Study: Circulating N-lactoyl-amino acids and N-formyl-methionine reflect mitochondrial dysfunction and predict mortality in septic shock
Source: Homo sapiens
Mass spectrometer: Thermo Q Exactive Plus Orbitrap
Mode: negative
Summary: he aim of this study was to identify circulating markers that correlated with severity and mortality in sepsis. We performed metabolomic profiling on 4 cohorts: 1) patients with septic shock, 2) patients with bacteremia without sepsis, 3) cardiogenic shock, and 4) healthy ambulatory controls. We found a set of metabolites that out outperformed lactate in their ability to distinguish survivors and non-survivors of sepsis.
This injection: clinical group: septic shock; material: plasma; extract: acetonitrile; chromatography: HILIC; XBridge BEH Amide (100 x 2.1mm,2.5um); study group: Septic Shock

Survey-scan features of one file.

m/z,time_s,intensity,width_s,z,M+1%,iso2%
82.030,276,4.5e5,11,-,-,-
374.113,276,3.1e5,5,-,-,-
223.009,276,1.8e5,8,-,-,-
194.046,276,1.7e5,6,-,-,-
310.107,276,1.3e5,5,-,-,-
161.082,276,1.2e5,8,-,-,-
543.080,276,1.1e5,6,-,-,-
265.056,276,8.4e4,7,-,-,-
257.079,276,6.7e4,7,-,-,-
525.124,276,5.0e4,6,-,-,-
412.039,277,1.0e6,8,1,12,8
212.002,277,6.4e5,7,1,9,-
319.021,277,5.5e5,7,-,-,-
393.045,277,4.6e5,6,1,27,-
368.049,277,4.2e5,7,1,15,14
789.065,277,4.1e5,6,1,36,24
255.088,277,3.6e5,4,-,-,-
113.061,277,3.3e5,6,-,-,-
195.035,277,3.1e5,7,-,-,-
168.012,277,2.9e5,7,-,-,-
223.097,277,2.9e5,5,-,-,-
211.001,277,2.5e5,4,-,-,-
119.031,277,2.4e5,8,-,-,-
259.013,277,2.3e5,5,-,-,-
208.006,277,2.2e5,7,-,-,-
430.005,277,2.1e5,11,1,22,46
874.154,277,1.9e5,6,1,40,-
745.075,277,1.7e5,6,-,-,-
318.013,277,1.4e5,6,-,-,-
152.007,277,1.1e5,9,-,-,-
179.108,277,1.1e5,4,-,-,-
157.051,277,1.1e5,7,-,-,-
257.017,277,9.9e4,5,-,-,-
476.032,277,9.7e4,6,-,-,-
139.021,277,9.1e4,15,-,-,-
376.072,277,8.3e4,5,-,-,-
334.062,277,7.3e4,6,-,-,-
122.990,277,7.3e4,9,-,-,-
150.002,277,7.0e4,11,-,-,-
483.151,277,6.4e4,9,-,-,-
324.059,277,6.1e4,11,-,-,-
122.025,277,5.6e4,16,-,-,-
348.041,277,4.7e4,6,-,-,-
215.104,278,9.9e5,6,1,9,-
163.061,278,7.9e5,11,1,6,-
410.060,278,7.5e5,6,1,16,-
316.051,278,6.0e5,7,1,11,-
132.997,278,4.7e5,9,-,-,-
124.023,278,4.0e5,7,-,-,-
282.997,278,3.5e5,6,-,-,-
163.008,278,2.0e5,7,-,-,-
157.025,278,1.9e5,5,-,-,-
110.007,278,1.7e5,7,-,-,-
123.997,278,1.7e5,11,-,-,-
366.034,278,1.6e5,7,-,-,-
440.034,278,1.5e5,6,-,-,-
153.997,278,1.5e5,7,-,-,-
378.192,278,1.4e5,6,-,-,-
522.124,278,1.4e5,6,-,-,-
98.007,278,1.3e5,6,-,-,-
282.067,278,1.2e5,6,-,-,-
113.036,278,1.2e5,15,-,-,-
84.009,278,1.1e5,11,-,-,-
306.049,278,1.1e5,7,-,-,-
240.022,278,8.3e4,7,-,-,-
187.109,278,8.1e4,9,-,-,-
305.099,278,7.5e4,6,-,-,-
167.003,278,7.1e4,6,-,-,-
571.129,278,6.7e4,5,-,-,-
127.051,278,6.7e4,12,-,-,-
164.016,278,6.5e4,5,-,-,-
320.028,278,6.4e4,6,-,-,-
299.098,280,3.2e5,7,-,-,-
537.123,280,2.7e5,6,-,-,-
185.093,280,2.2e5,6,-,-,-
326.125,280,2.1e5,7,1,31,-
336.103,280,1.9e5,5,-,-,-
511.108,280,1.4e5,6,-,-,-
173.082,280,1.3e5,18,-,-,-
123.056,280,1.2e5,12,-,-,-
296.099,280,1.1e5,9,-,-,-
123.902,280,1.0e5,15,-,-,-
199.059,280,9.4e4,15,-,-,-
197.082,280,9.3e4,6,-,-,-
217.119,280,9.2e4,6,-,-,-
178.064,280,9.1e4,5,-,-,-
250.075,280,8.6e4,11,-,-,-
332.145,280,7.4e4,5,-,-,-
244.032,280,7.2e4,5,-,-,-
301.060,280,7.0e4,8,-,-,-
264.073,280,6.2e4,5,-,-,-
431.985,280,5.6e4,9,-,-,-
162.023,280,5.1e4,14,-,-,-
328.107,281,1.0e6,6,1,15,-
128.072,281,6.8e5,7,-,-,-
94.981,281,4.4e5,8,-,-,-
198.114,281,2.7e5,6,-,-,-
158.046,281,1.9e5,6,-,-,-
543.281,281,1.5e5,7,-,-,-
141.067,281,1.4e5,5,-,-,-
210.077,281,1.2e5,6,-,-,-
188.093,281,9.1e4,6,-,-,-
178.072,281,6.9e4,5,-,-,-
159.066,281,6.7e4,9,-,-,-
76.970,281,6.1e4,5,-,-,-
145.062,281,5.9e4,6,-,-,-
416.011,282,6.7e5,11,1,14,8
213.113,282,4.9e5,6,1,11,-
283.030,282,3.1e5,5,-,-,-
331.071,282,2.4e5,13,-,-,-
291.109,282,1.4e5,6,-,-,-
225.088,282,1.1e5,6,-,-,-
282.034,282,8.8e4,7,-,-,-
101.061,283,1.0e6,14,-,-,-
372.097,283,4.3e5,6,-,-,-
209.057,283,3.6e5,6,-,-,-
361.081,283,8.5e4,6,-,-,-
226.058,284,3.4e5,9,-,-,-
142.087,284,3.0e5,7,-,-,-
204.014,284,2.9e5,12,-,-,-
365.120,284,2.5e5,6,-,-,-
599.050,284,1.3e5,7,-,-,-
533.078,284,1.2e5,7,-,-,-
189.077,284,1.1e5,5,-,-,-
398.131,284,7.7e4,7,-,-,-
401.157,284,7.4e4,6,-,-,-
643.335,284,5.5e4,14,-,-,-
317.092,284,5.1e4,14,-,-,-
199.098,286,8.5e5,6,1,10,-
403.122,286,5.9e5,6,1,15,-
577.068,286,4.7e5,7,1,25,-
311.666,286,4.0e5,5,2,38,-
201.113,286,3.0e5,8,-,-,-
283.078,286,2.4e5,7,-,-,-
323.161,286,2.1e5,6,-,-,-
211.001,286,2.0e5,6,-,-,-
384.115,286,1.6e5,7,-,-,-
490.072,286,1.4e5,8,-,-,-
294.993,286,1.1e5,11,-,-,-
575.103,286,9.7e4,6,-,-,-
624.340,286,9.1e4,5,-,-,-
412.110,286,8.1e4,6,-,-,-
266.014,286,7.7e4,9,-,-,-
408.132,286,7.6e4,6,-,-,-
660.192,286,6.5e4,6,-,-,-
171.041,287,1.1e6,6,-,-,-
468.171,287,4.8e5,6,-,-,-
214.102,287,3.9e5,5,-,-,-
122.000,287,2.6e5,6,-,-,-
307.084,287,1.8e5,13,-,-,-
163.040,287,1.6e5,7,-,-,-
383.123,287,1.5e5,6,-,-,-
396.119,287,1.2e5,16,-,-,-
277.074,287,1.2e5,9,-,-,-
93.035,287,9.7e4,6,-,-,-
146.025,287,9.7e4,48,-,-,-
181.064,287,9.0e4,6,-,-,-
106.044,287,8.4e4,5,-,-,-
202.049,287,8.3e4,7,-,-,-
782.090,287,7.5e4,5,-,-,-
466.206,287,6.9e4,5,-,-,-
204.033,287,6.1e4,8,-,-,-
105.038,287,5.9e4,35,-,-,-
423.059,287,5.0e4,9,-,-,-
107.050,287,5.0e4,6,-,-,-
365.071,288,7.5e5,6,-,-,-
385.088,288,5.8e5,7,1,13,-
592.075,288,5.4e5,6,1,21,-
360.130,288,5.3e5,6,1,18,-
339.056,288,4.6e5,11,1,13,-
262.070,288,4.5e5,8,-,-,-
324.073,288,3.8e5,7,1,24,-
111.031,288,3.3e5,9,-,-,-
397.116,288,3.2e5,16,1,18,-
112.015,288,2.7e5,11,-,-,-
363.074,288,2.2e5,13,-,-,-
322.065,288,1.9e5,7,-,-,-
140.023,288,1.8e5,9,-,-,-
166.003,288,1.6e5,7,-,-,-
410.148,288,1.4e5,8,-,-,-
338.060,288,1.2e5,11,-,-,-
590.109,288,1.1e5,6,-,-,-
218.030,288,1.1e5,21,-,-,-
206.030,288,9.2e4,22,-,-,-
305.039,288,8.8e4,5,-,-,-
332.080,288,8.2e4,11,-,-,-
530.148,288,8.2e4,6,-,-,-
180.699,288,8.0e4,5,-,-,-
238.025,288,6.8e4,7,-,-,-
250.057,288,6.7e4,23,-,-,-
504.133,288,6.0e4,5,-,-,-
467.091,288,5.3e4,6,-,-,-
217.083,289,1.2e6,6,1,9,-
83.025,289,1.1e6,4,-,-,-
351.074,289,5.7e5,11,1,12,20
403.027,289,1.9e5,7,-,-,-
378.073,289,1.4e5,13,-,-,-
381.085,289,1.2e5,12,-,-,-
148.033,289,1.1e5,14,-,-,-
541.266,289,1.0e5,7,-,-,-
